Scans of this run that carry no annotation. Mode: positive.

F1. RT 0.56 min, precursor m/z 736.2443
s, over 30%: [394.1281 / 265.0850]
m, 10 to 30%: [248.0585 / 162.0587 / 319.0958 / 395.1317 / 230.0479]
w, up to 10%: [266.0879 / 247.0746 / 396.1266 / 267.0841 / 172.0430 / 320.0999 / 144.0121]

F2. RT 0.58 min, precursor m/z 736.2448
s, over 30%: [394.1287 / 265.0855]
m, 10 to 30%: [248.0587 / 162.0584 / 230.0480 / 319.0963 / 395.1313]
w, up to 10%: [266.0885 / 247.0748 / 396.1270 / 130.0503 / 267.0832 / 249.0619 / 144.0117]

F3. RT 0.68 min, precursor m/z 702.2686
s, over 30%: [365.1053 / 163.0608 / 145.0497]
m, 10 to 30%: [281.0710 / 362.0989 / 127.0386]
w, up to 10%: [360.1459 / 180.0864 / 203.0504 / 164.0651 / 272.0623 / 325.1184 / 185.0423 / 191.0400]

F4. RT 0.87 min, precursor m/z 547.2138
s, over 30%: [188.0706]
m, 10 to 30%: [205.0969 / 189.0742 / 146.0600]
w, up to 10%: [206.1012 / 159.0919 / 144.0803]

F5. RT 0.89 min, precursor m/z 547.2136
s, over 30%: [188.0707]
m, 10 to 30%: [205.0973 / 189.0741 / 146.0593]
w, up to 10%: [206.0999 / 159.0924]

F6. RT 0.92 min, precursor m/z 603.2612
s, over 30%: [261.1440 / 132.1020]
m, 10 to 30%: [262.1476 / 244.1177]
w, up to 10%: [198.1137 / 86.0976 / 133.1051 / 130.0491]

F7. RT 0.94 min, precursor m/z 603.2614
s, over 30%: [261.1445 / 132.1024]
m, 10 to 30%: [262.1474]
w, up to 10%: [244.1170 / 198.1125 / 86.0973 / 130.0492 / 133.1042]

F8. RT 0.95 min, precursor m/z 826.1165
s, over 30%: [622.0282]
m, 10 to 30%: [188.0702 / 623.0309 / 205.0975]
w, up to 10%: [189.0737 / 624.0325 / 203.0518]

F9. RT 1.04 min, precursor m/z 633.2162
s, over 30%: [291.1003 / 162.0584 / 145.0319]
m, 10 to 30%: [292.1040]
w, up to 10%: [274.0749 / 130.0503 / 228.0687 / 146.0357 / 163.0601 / 293.0990 / 147.0267 / 116.0542 / 170.0827 / 164.0532]

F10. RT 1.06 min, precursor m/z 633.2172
s, over 30%: [291.1008 / 162.0584 / 145.0315]
m, 10 to 30%: [292.1028]
w, up to 10%: [274.0742 / 130.0506 / 228.0676 / 146.0347 / 293.0975 / 116.0542 / 163.0616 / 164.0548 / 147.0291 / 84.0457]

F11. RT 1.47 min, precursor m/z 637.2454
s, over 30%: [295.1292 / 166.0866]
m, 10 to 30%: [120.0816 / 296.1325 / 278.1013]
w, up to 10%: [167.0884 / 232.0971 / 149.0597 / 130.0522 / 186.0920 / 121.0854]

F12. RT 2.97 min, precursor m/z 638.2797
s, over 30%: [221.0809]
m, 10 to 30%: [579.2082 / 638.2784 / 222.0852 / 580.2103]
w, up to 10%: [299.0555]

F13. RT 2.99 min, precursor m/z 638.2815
s, over 30%: [221.0809]
m, 10 to 30%: [638.2811 / 579.2084 / 222.0844]
w, up to 10%: [580.2112 / 299.0523 / 177.0551 / 221.0250 / 317.0651 / 365.1024 / 319.0770]

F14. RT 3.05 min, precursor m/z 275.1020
s, over 30%: [184.0761 / 156.0803 / 202.0856]
m, 10 to 30%: [168.0823]
w, up to 10%: [159.0896 / 129.0685 / 185.0807 / 130.0644 / 240.0610 / 212.0717 / 203.0878 / 157.0885 / 151.0411 / 166.0684]

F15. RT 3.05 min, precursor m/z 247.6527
s, over 30%: [175.0393 / 147.0442 / 207.0651 / 119.0490]
m, 10 to 30%: [164.0466 / 179.0705 / 120.0816 / 91.0554]
w, up to 10%: [136.0514 / 157.0406 / 132.0189 / 135.0436 / 146.0367 / 151.0419]

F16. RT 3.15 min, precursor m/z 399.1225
s, over 30%: [133.0439]
m, 10 to 30%: [105.0354 / 399.1219]
w, up to 10%: [251.0913 / 249.0770 / 288.2017]

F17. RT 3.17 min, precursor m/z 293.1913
s, over 30%: [202.1075 / 145.0506 / 102.0920 / 123.1178]
m, 10 to 30%: [81.0717]
w, up to 10%: [203.1072 / 84.0831 / 128.1062 / 228.1253 / 99.0450 / 193.1385 / 124.1134 / 103.0922 / 147.0476]

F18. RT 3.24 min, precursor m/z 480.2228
s, over 30%: [225.0762]
m, 10 to 30%: [181.0491 / 226.0793]
w, up to 10%: [480.2185 / 423.2252]

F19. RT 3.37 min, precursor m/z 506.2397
s, over 30%: [221.0813]
m, 10 to 30%: [222.0844 / 177.0551]
w, up to 10%: [447.1700 / 145.0293 / 506.2361 / 448.1719]

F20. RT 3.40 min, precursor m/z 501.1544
s, over 30%: [207.0652 / 133.0433 / 175.0391]
m, 10 to 30%: [501.1535 / 208.0684]
w, up to 10%: [295.0962 / 147.0442 / 134.0466 / 351.1087 / 135.0393 / 369.1183 / 176.0409 / 221.0828 / 119.0494]

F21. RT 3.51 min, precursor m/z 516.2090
s, over 30%: [516.2094 / 148.0618]
m, 10 to 30%: [220.1193 / 135.0441 / 202.1088]
w, up to 10%: [221.1215 / 149.0646 / 160.0615 / 169.0960 / 136.0486 / 153.0555 / 203.1128 / 279.0865 / 136.0654]

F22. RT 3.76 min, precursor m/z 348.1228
s, over 30%: [202.1067 / 145.0495 / 143.0951 / 123.1170]
m, 10 to 30%: [216.1231 / 291.1614 / 287.0551 / 159.0661 / 228.1224 / 166.0893 / 243.1442 / 324.2187 / 126.0669 / 149.0614]

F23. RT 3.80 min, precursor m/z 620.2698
s, over 30%: [381.1337 / 540.0060 / 561.1969]
m, 10 to 30%: [477.9891 / 558.0158 / 620.2712 / 382.1364 / 562.2010 / 475.9926 / 393.9701 / 455.9860]
w, up to 10%: [415.9720 / 413.9765 / 541.0074]

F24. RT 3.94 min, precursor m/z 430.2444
s, over 30%: [216.1229 / 159.0644]
m, 10 to 30%: [123.1168 / 115.0401 / 430.2437 / 217.1290 / 242.1389]
w, up to 10%: [102.0932 / 99.0450 / 167.0707 / 145.0514 / 124.1217 / 202.1064 / 81.0712]

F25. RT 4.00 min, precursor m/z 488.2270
s, over 30%: [411.1449 / 429.1547]
m, 10 to 30%: [412.1489 / 399.1411 / 339.1259]
w, up to 10%: [400.1479 / 430.1597 / 307.1002 / 396.1214 / 413.1479 / 320.1035 / 367.1185 / 192.0765 / 324.0954]

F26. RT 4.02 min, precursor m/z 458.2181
s, over 30%: [381.1336 / 399.1441]
m, 10 to 30%: [369.1336 / 382.1368]
w, up to 10%: [400.1477 / 309.1121 / 366.1113 / 370.1366 / 277.0857 / 458.2176 / 383.1401 / 349.1076 / 294.0897 / 137.0596]

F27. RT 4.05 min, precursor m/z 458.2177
s, over 30%: [381.1337 / 399.1445]
m, 10 to 30%: [369.1324 / 382.1372 / 309.1132]
w, up to 10%: [400.1500 / 366.1092 / 370.1373 / 277.0871 / 458.2178 / 349.1029 / 383.1353 / 290.0944 / 262.0975]

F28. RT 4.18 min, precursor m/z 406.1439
s, over 30%: [260.0744 / 187.0619 / 158.0837]
m, 10 to 30%: [200.0535 / 130.0654 / 174.0386 / 261.0757 / 214.0671 / 220.0446 / 182.0945 / 202.0638 / 162.0356 / 277.1001]
w, up to 10%: [203.0793]

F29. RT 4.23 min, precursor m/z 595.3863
s, over 30%: [289.2162]
m, 10 to 30%: [433.3301 / 290.2197 / 161.1309 / 271.2078]
w, up to 10%: [272.2113 / 434.3329 / 253.1968 / 595.3795 / 115.0739 / 269.1921]

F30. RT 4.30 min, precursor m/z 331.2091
s, over 30%: [331.2097]
m, 10 to 30%: [138.0549 / 184.0610]
w, up to 10%: [149.0600 / 142.1208 / 139.0582 / 185.0645 / 94.0666 / 105.0355 / 124.1146 / 329.1913 / 149.0097 / 167.0720]

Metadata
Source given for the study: food metagenome
Mass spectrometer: maXis
Sample: extract: ethanol; material: food and beverage; method: C18 RP-UHPLC, Bruker maXis Impact Q-TOF, positive mode LC-MS/MS
Data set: Global Foodomics dataset 3500
MassIVE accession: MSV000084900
